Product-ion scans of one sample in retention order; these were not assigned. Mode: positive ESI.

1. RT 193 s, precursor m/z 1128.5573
<pre>
116.0698 3,
136.0750 6,
169.1328 9,
197.1276 6,
201.1236 1,
209.0920 1,
227.1021 15,
229.1176 2,
233.1279 12,
245.1133 2,
261.1225 12,
293.1130 1,
326.1706 14,
342.1806 5,
344.1784 2,
360.1907 9,
441.2342 6,
461.2395 6,
489.2337 35,
507.2437 1,
604.2974 100,
605.2999 1
</pre>

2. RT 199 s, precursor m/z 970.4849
<pre>
127.0862 7,
155.0811 22,
169.0971 3,
185.1644 3,
186.1234 9,
187.0706 4,
197.1282 5,
215.1387 7,
229.1178 5,
243.1340 4,
244.0925 5,
256.1290 9,
262.1032 3,
272.1604 3,
284.1243 100,
300.1557 5,
369.2134 30,
383.1920 5,
395.1570 3,
397.2090 56,
468.2810 10,
478.2657 4,
496.2760 25,
497.2350 4,
582.3235 3,
593.2917 5,
597.3200 3,
610.3177 14,
625.3190 17,
681.3890 3,
709.3865 13,
739.3630 4,
740.3441 7,
757.3712 88,
838.4296 8,
970.4803 24
</pre>

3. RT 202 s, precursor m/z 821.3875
<pre>
98.0597 3,
115.0863 3,
120.0807 2,
126.0546 2,
127.0859 4,
129.1019 3,
155.0811 2,
167.1175 2,
171.0759 4,
195.1130 2,
198.1236 3,
203.1180 3,
212.1393 3,
226.1184 18,
267.1162 6,
295.1111 3,
310.2111 3,
313.1509 3,
314.1710 2,
315.1673 4,
318.1453 8,
323.1715 11,
328.1658 7,
331.1602 3,
392.1647 6,
410.2051 6,
413.2037 2,
428.2144 19,
430.2303 10,
437.2037 10,
509.2689 3,
527.2817 100,
575.2875 3,
617.2720 3,
704.3046 2,
821.3952 12
</pre>

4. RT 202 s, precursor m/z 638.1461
<pre>
86.0965 2,
106.0651 2,
116.0166 1,
129.1024 1,
130.0500 1,
130.0652 11,
143.0729 3,
144.0114 1,
145.0762 2,
148.0759 1,
162.0221 9,
178.0419 19,
179.0486 14,
221.0478 4,
233.0592 5,
244.1293 5,
257.0243 100,
308.0912 20,
341.2187 1
</pre>

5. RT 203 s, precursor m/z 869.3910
<pre>
195.1128 30,
199.1079 9,
217.0822 9,
227.1028 36,
228.1059 5,
235.0925 8,
250.1190 5,
278.1140 20,
296.1243 31,
296.1613 32,
297.1273 5,
297.1644 7,
312.1922 7,
324.1557 100,
325.1587 21,
340.1867 8,
348.1771 9,
365.1819 5,
393.1776 12,
409.2455 18,
410.2480 5,
437.2398 27,
438.2427 8,
494.2245 9,
522.2188 64,
523.2213 21,
552.2723 17,
570.2747 5,
574.2756 7,
607.3081 9,
635.3035 21,
636.3059 10,
653.3180 8,
670.3398 6,
671.3303 57,
851.3929 6
</pre>

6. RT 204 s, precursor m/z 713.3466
<pre>
84.0452 2,
84.0817 2,
86.0610 2,
86.0978 29,
110.0731 3,
115.0885 3,
127.0887 5,
129.1043 4,
143.1198 2,
155.0843 22,
159.0795 5,
183.1526 3,
189.0899 2,
195.0800 3,
212.1071 23,
214.1021 6,
215.1035 3,
216.1023 11,
217.1226 6,
226.1226 6,
230.1184 3,
252.0799 2,
269.1662 7,
313.1573 24,
314.1776 11,
331.1007 3,
331.1192 5,
331.1681 100,
355.1635 3,
355.2047 8,
370.2050 2,
383.2012 6,
414.2800 4,
543.2883 3,
615.3331 2,
695.3476 3
</pre>

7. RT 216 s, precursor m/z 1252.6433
<pre>
115.0863 2,
127.0864 5,
155.0812 13,
171.0774 3,
186.1233 7,
214.1196 4,
256.1285 5,
273.8511 3,
284.1245 59,
369.2143 14,
397.2092 41,
468.2826 7,
496.2751 23,
497.2355 5,
511.2505 4,
610.3207 14,
643.2083 2,
643.3293 100,
709.3879 12,
768.2134 4,
856.4387 68,
886.4250 4,
1091.4958 4
</pre>

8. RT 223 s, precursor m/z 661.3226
<pre>
86.0963 6,
166.0531 4,
169.1335 13,
181.0971 8,
191.0814 38,
199.1076 3,
206.0924 2,
207.1003 11,
208.1079 2,
209.0921 7,
226.1186 2,
227.1028 3,
233.1318 30,
245.0954 8,
261.1265 9,
288.1923 2,
292.1294 13,
298.1763 6,
310.1399 5,
318.1482 4,
338.1171 2,
341.1819 2,
356.1270 100,
371.2289 3,
374.1382 8,
377.2188 8,
435.2266 7,
441.2163 28,
462.2342 4,
469.2107 15,
487.2210 3,
526.2311 11,
579.3126 2,
597.3190 2,
643.3121 2,
661.3203 5
</pre>

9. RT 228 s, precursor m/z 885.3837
<pre>
183.1492 5,
195.1130 5,
199.1078 5,
211.1441 5,
216.0981 13,
217.0822 9,
227.1028 35,
228.1347 5,
233.1286 4,
267.0979 16,
285.1087 51,
295.0930 28,
296.1612 7,
313.1034 91,
324.1558 23,
329.1824 8,
330.1656 5,
340.1870 4,
347.1925 5,
364.1507 5,
392.1456 9,
410.1566 50,
428.2150 5,
429.2173 4,
455.2496 5,
489.2701 20,
493.1926 7,
511.2035 11,
521.1874 22,
539.1981 100,
624.2866 10,
652.2816 36,
657.3624 10,
658.3658 20,
670.3387 4,
867.3741 6
</pre>

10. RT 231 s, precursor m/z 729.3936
<pre>
84.0454 8,
84.0820 33,
86.0613 12,
86.0977 30,
110.0724 8,
115.0874 6,
116.0713 6,
120.0821 7,
122.0727 9,
127.0878 6,
129.0672 5,
129.1042 100,
155.0842 10,
169.0987 5,
169.1364 34,
171.0787 8,
183.1521 8,
186.1266 6,
189.0888 7,
197.1316 21,
199.0736 5,
217.1206 6,
226.1213 6,
240.1381 10,
244.1341 14,
284.1302 10,
285.1325 11,
286.1321 5,
325.2303 5,
362.2146 18,
398.2195 5,
465.2520 10,
515.3002 9,
516.3036 10,
536.3290 6,
564.3192 10
</pre>

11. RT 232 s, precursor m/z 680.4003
<pre>
86.0963 10,
98.0598 2,
110.0711 1,
120.0806 1,
126.0549 2,
129.1021 1,
167.1182 1,
183.1492 4,
195.1128 2,
199.1077 2,
211.1441 3,
213.1235 1,
217.1186 27,
268.1661 2,
278.1513 1,
294.1821 1,
296.1610 8,
314.1715 100,
391.2352 5,
419.2300 5,
427.2560 10,
488.2879 1,
617.3299 5,
635.3401 3
</pre>

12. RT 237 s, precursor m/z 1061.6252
<pre>
120.0815 5,
126.0555 4,
127.0875 8,
129.1033 4,
155.0819 7,
169.0975 4,
171.0784 10,
183.1506 8,
211.1452 8,
212.1065 4,
215.1410 53,
216.1445 13,
217.1202 27,
218.1220 6,
226.1214 7,
229.1572 11,
244.1331 4,
296.1640 11,
297.1631 5,
314.1745 100,
315.1776 40,
413.0304 5,
419.2351 7,
427.1998 4,
427.2538 6,
428.2540 4,
428.3111 5,
553.3420 18,
575.3193 6,
601.4293 4,
617.3347 15,
618.3344 9,
635.3486 14,
636.3486 20,
657.3242 8,
899.4408 4
</pre>

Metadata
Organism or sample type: Escherichia coli
MS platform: Orbitrap ID-X
Extract: XAD resin
Method: Orbitrap ID-X LC-MS/MS
Study: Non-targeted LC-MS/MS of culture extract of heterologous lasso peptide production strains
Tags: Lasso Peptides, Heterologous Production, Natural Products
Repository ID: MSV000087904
